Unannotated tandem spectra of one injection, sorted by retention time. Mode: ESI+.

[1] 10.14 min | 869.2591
184.0740 [49]
369.3513 [47]
370.3555 [117]
523.4750 [83]
551.4852 [85]
564.7864 [70]
564.8093 [159]
564.8281 [87]
565.7995 [144]
575.5245 [233]
612.8723 [450]
782.5703 [102]
811.6251 [104]
864.6808 [36]
864.7015 [71]
866.0010 [143]
869.2559 [999]

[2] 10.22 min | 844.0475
184.0787 [545]
369.3423 [103]
369.3543 [412]
543.4272 [999]
579.5169 [387]
579.5356 [322]

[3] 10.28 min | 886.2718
287.2391 [25]
313.2719 [32]
538.4861 [28]
551.5012 [37]
552.5023 [45]
562.4862 [24]
563.4999 [160]
564.5046 [296]
565.5103 [72]
566.5188 [25]
575.5049 [36]
576.5044 [49]
580.8281 [85]
581.8333 [999]
582.8366 [111]
585.4910 [26]
586.4880 [54]
587.5011 [110]
588.5033 [27]
589.5178 [194]
599.5016 [107]
600.5084 [26]
601.5156 [103]
611.5023 [45]
612.5055 [117]
612.8854 [43]
613.4985 [28]
613.8881 [522]
614.8942 [50]
625.5130 [26]
626.5159 [55]
627.5198 [24]
629.5983 [27]
867.8254 [75]
868.7407 [121]
869.7535 [106]

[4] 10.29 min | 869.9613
88.1127 [41]
184.0739 [59]
257.2539 [70]
313.2678 [154]
369.3466 [111]
369.3686 [28]
370.3512 [84]
533.4512 [33]
535.4775 [352]
537.4907 [949]
537.5255 [34]
549.4781 [322]
551.5016 [221]
561.4777 [411]
561.4968 [118]
563.4767 [103]
563.5035 [292]
571.4633 [138]
575.4809 [169]
575.5043 [999]
589.5017 [70]
613.4809 [143]
782.5767 [405]
811.6025 [165]
866.9207 [43]

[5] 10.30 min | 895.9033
175.1477 [21]
269.2257 [45]
293.2254 [20]
303.2326 [20]
313.2784 [62]
326.1090 [42]
370.3498 [30]
549.4871 [28]
551.5004 [655]
575.5035 [75]
576.5108 [33]
577.5165 [190]
578.5092 [71]
579.5331 [28]
594.3725 [29]
596.4525 [29]
597.4771 [163]
599.4900 [77]
621.4840 [39]
623.5001 [244]
623.5369 [49]
625.5103 [29]
808.5803 [50]
817.6882 [34]
830.6688 [34]
835.6939 [23]
860.7173 [57]
860.7652 [69]
877.6207 [35]
877.7234 [999]
878.7209 [114]
878.8441 [23]
879.7020 [46]
879.7390 [81]
892.9163 [47]

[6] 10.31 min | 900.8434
263.2353 [31]
264.2397 [22]
339.2876 [21]
575.4998 [55]
576.5039 [105]
577.5076 [107]
598.4890 [27]
599.4998 [234]
600.5049 [648]
601.5109 [908]
602.5204 [894]
603.5237 [999]
604.5353 [126]
605.5384 [135]
625.5151 [24]
626.5192 [89]
627.5248 [131]
629.5407 [23]
865.7521 [94]
882.7577 [20]
883.7620 [824]
897.8963 [55]

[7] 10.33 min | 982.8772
60.0845 [6]
102.1285 [210]
369.3517 [16]
688.6228 [6]
905.7032 [8]
965.7285 [45]
965.7842 [9]
982.8691 [999]

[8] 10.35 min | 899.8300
203.1800 [37]
263.2376 [23]
269.2269 [44]
270.2306 [23]
287.2377 [82]
288.2412 [41]
289.2534 [27]
313.2740 [95]
314.2777 [47]
337.2741 [29]
339.2905 [67]
340.2937 [40]
549.4887 [59]
550.4915 [91]
551.5023 [64]
552.5046 [107]
575.5032 [287]
576.5072 [494]
577.5190 [560]
578.5221 [925]
597.4861 [60]
598.4907 [122]
599.5033 [369]
600.5069 [720]
601.5190 [428]
602.5218 [822]
603.5343 [125]
604.5375 [255]
625.5185 [321]
626.5222 [740]
627.5364 [32]
628.5364 [73]
654.5533 [24]
864.7498 [129]
882.7610 [999]
896.8915 [97]

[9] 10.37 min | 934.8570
102.1286 [166]
103.1321 [36]
262.2522 [30]
264.2686 [46]
612.6025 [48]
614.6226 [12]
630.6138 [612]
632.6302 [69]
916.8593 [22]
934.8591 [999]

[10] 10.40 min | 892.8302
59.0639 [7]
88.1135 [209]
429.3759 [5]
549.4839 [5]
552.4864 [6]
575.3870 [6]
577.5104 [26]
612.5153 [5]
636.6264 [8]
827.6573 [18]
845.6663 [22]
857.7088 [33]
875.6952 [6]
875.7384 [6]
892.8220 [999]

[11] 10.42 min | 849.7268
239.2375 [27]
263.2369 [40]
313.2737 [31]
548.4736 [37]
549.4869 [306]
550.4899 [490]
551.5014 [491]
552.5043 [686]
575.5007 [773]
576.5040 [999]
577.5172 [254]
578.5193 [454]
603.5325 [53]
604.5372 [131]
814.7283 [22]
832.7433 [86]
847.0349 [56]

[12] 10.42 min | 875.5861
239.2374 [29]
245.2269 [26]
263.2372 [81]
264.2408 [37]
265.2534 [44]
266.2564 [23]
313.2740 [45]
314.2777 [22]
339.2892 [34]
340.2930 [22]
574.4895 [28]
574.6579 [23]
575.5007 [846]
576.5040 [953]
577.5157 [768]
578.5190 [869]
600.5912 [24]
601.5162 [821]
602.5197 [999]
603.5351 [115]
604.5348 [221]
840.7486 [82]
858.7593 [472]
872.9728 [88]

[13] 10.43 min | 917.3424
610.9126 [30]
611.8782 [207]
612.8824 [999]
613.8892 [765]
614.8940 [137]
914.3909 [45]
917.3403 [869]

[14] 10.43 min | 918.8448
88.1143 [47]
612.8848 [118]
613.8894 [999]
614.8950 [354]
615.8962 [25]
918.8450 [106]

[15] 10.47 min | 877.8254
263.2376 [20]
264.2401 [23]
265.2483 [26]
575.4990 [121]
576.5046 [476]
577.5087 [891]
578.5143 [999]
579.5228 [774]
580.5261 [579]
601.5134 [81]
602.5196 [421]
603.5232 [820]
604.5273 [749]
605.5370 [52]
606.5404 [42]
842.7564 [33]
860.7642 [281]
874.9577 [32]

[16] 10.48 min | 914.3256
601.5122 [11]
608.8574 [56]
609.8643 [521]
610.8711 [574]
611.8768 [467]
612.8827 [272]
613.8895 [116]
614.8897 [17]
911.3797 [16]
914.3215 [999]

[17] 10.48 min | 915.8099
59.0633 [32]
609.8647 [48]
610.8706 [467]
611.8770 [999]
612.8834 [761]
613.8890 [310]
614.8876 [43]
915.8064 [356]

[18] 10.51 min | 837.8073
535.4708 [21]
536.4766 [40]
537.4861 [314]
538.4909 [566]
549.4815 [52]
550.4913 [101]
551.5025 [111]
552.5056 [223]
563.5010 [500]
564.5055 [999]
565.5169 [44]
566.5184 [95]
577.5184 [301]
578.5215 [658]
580.5350 [34]
592.5390 [49]
820.7496 [22]

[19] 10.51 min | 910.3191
563.5005 [37]
564.4977 [63]
577.5202 [57]
604.8348 [60]
605.8397 [865]
606.8449 [999]
607.8547 [925]
608.8597 [716]
609.8688 [627]
610.8714 [429]
611.8777 [385]
612.8849 [198]
613.8892 [92]

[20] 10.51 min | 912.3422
563.5059 [30]
565.5074 [25]
577.5169 [30]
579.5330 [31]
589.5129 [34]
591.5320 [219]
606.8469 [77]
607.8522 [819]
608.8584 [999]
609.8645 [872]
610.8706 [619]
611.5036 [41]
611.8770 [479]
612.8801 [273]
613.5154 [62]
613.8885 [98]
615.5242 [21]
625.5179 [67]
627.5268 [23]
639.5314 [56]
894.8575 [54]
895.7755 [82]
909.3580 [22]
909.4113 [24]

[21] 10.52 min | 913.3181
577.5094 [6]
591.5318 [27]
592.5339 [14]
607.8510 [25]
608.8589 [249]
609.8658 [290]
610.8713 [224]
611.8771 [153]
612.8843 [100]
613.8917 [42]
625.5169 [8]
630.6084 [6]
639.5297 [8]
894.8625 [18]
896.7656 [9]
910.3795 [6]
913.3171 [999]

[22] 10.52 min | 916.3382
610.8712 [74]
611.8782 [635]
612.8849 [591]
613.8907 [243]
614.8912 [32]
916.3351 [999]

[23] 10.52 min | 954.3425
59.0636 [64]
369.3339 [42]
600.4828 [32]
601.5087 [75]
603.5266 [32]
604.5388 [43]
605.5410 [54]
606.5514 [158]
607.5524 [113]
610.8658 [64]
611.8719 [582]
612.8824 [480]
613.8960 [204]
613.9451 [32]
614.6342 [32]
626.5195 [44]
628.5435 [33]
632.6283 [108]
633.6274 [66]
653.5378 [33]
654.5495 [120]
654.5701 [33]
655.5401 [34]
655.5665 [154]
656.5551 [89]
656.5845 [184]
657.5913 [50]
918.8580 [225]
936.7886 [40]
936.8279 [40]
936.8630 [27]
936.8750 [77]
936.8904 [60]
937.8151 [327]
937.8785 [53]
954.3489 [999]

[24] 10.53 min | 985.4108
88.1134 [105]
89.1169 [10]
102.1284 [133]
103.1310 [22]
369.3516 [9]
968.8326 [9]
985.4061 [999]

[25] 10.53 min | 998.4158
88.1129 [271]
89.1190 [46]
102.1292 [171]
116.1453 [35]
355.0745 [9]
369.3563 [76]
369.3722 [19]
601.5623 [36]
613.4626 [37]
896.6835 [59]
933.6712 [45]
963.7303 [15]
980.7211 [15]
981.7070 [93]
981.8050 [177]
998.4137 [999]

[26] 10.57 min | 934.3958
88.1133 [26]
102.1286 [453]
612.8824 [58]
613.8874 [474]
614.8904 [42]
628.9098 [82]
629.9166 [999]
630.9246 [70]

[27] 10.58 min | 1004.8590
102.1289 [8]
173.1318 [8]
221.1533 [40]
233.2239 [7]
273.2589 [6]
291.2317 [78]
299.1974 [8]
317.2127 [23]
335.2194 [20]
367.3419 [23]
369.3515 [254]
370.3558 [17]
573.4772 [16]
601.4816 [21]
601.5325 [7]
636.4388 [12]
636.4738 [16]
657.5804 [8]
658.5834 [12]
685.5550 [24]
685.5750 [26]
689.6077 [8]
691.6559 [42]
703.6342 [6]
705.6198 [9]
731.6490 [10]
944.7184 [7]
944.7598 [17]
951.8686 [9]
969.8266 [34]
969.8774 [103]
987.7947 [11]
987.8593 [19]
987.9070 [7]
987.9296 [15]
1004.8536 [999]

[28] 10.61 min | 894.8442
88.1134 [211]
549.5013 [12]
552.5072 [6]
577.4984 [8]
577.5288 [17]
578.5290 [12]
829.6619 [18]
834.7531 [21]
847.6758 [18]
859.7156 [10]
876.7331 [6]
877.7357 [12]
894.8418 [999]

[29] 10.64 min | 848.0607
547.5073 [325]
549.4828 [758]
550.5101 [868]
550.5312 [325]
551.5040 [310]
574.4617 [111]
574.5057 [887]
575.5005 [888]
576.4982 [999]
577.5101 [111]
591.5340 [112]
760.5757 [638]

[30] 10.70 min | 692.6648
147.1170 [22]
161.1327 [26]
369.3514 [435]
370.3551 [999]
371.3588 [652]
675.5981 [44]

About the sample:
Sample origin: Rattus norvegicus
Genotype: low capacity runner
Feeding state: Fed
Time: 52 weeks of diet
Treatment: ad libitum feeding
Method: reversed phase LC-QTOF
Material: plasma
Project: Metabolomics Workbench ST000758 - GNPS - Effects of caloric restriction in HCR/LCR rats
